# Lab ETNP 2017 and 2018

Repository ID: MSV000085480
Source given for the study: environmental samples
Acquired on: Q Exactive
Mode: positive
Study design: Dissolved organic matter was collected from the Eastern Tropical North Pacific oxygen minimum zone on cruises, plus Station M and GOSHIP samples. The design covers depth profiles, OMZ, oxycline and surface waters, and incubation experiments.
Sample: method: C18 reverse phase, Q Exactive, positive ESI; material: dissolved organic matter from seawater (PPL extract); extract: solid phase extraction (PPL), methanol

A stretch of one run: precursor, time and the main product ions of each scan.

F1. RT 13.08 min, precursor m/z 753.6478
90.9766 13
114.1129 2
117.1206 2
121.9150 3
126.0890 2
158.9643 10
226.9516 7
310.9553 2
440.8765 3
472.3775 16
480.9068 2
531.2823 3
712.5541 3
753.6477 100

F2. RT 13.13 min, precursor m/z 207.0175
115.9642 100
116.9720 7
133.9748 43
156.9909 20
165.1139 5
165.9914 7
184.0018 14
190.0979 4
207.0177 4

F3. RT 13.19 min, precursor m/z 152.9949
79.9966 8
88.0043 16
88.9524 11
89.0020 100
97.0095 8
98.0073 43
98.0170 5
100.0145 31
101.0112 12
109.0194 5
111.0202 12
111.9684 52
112.0179 78
115.9642 6
117.9595 28
118.9675 5
129.9790 26
135.9702 16
140.9756 11
152.9950 8

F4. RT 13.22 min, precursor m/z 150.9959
77.9989 16
87.0041 100
96.0093 5
99.0137 5
110.0201 34
113.9637 59
131.9743 32

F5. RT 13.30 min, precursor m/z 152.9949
79.9967 6
88.0044 20
88.0231 5
88.9525 13
89.0021 100
97.0095 10
98.0073 53
100.0137 22
101.0115 12
102.0221 4
109.0194 9
111.0203 10
111.9684 64
112.0180 62
115.9640 5
117.9596 32
118.9675 4
129.9790 31
130.0167 7
135.9701 15
140.9754 11
152.9952 6
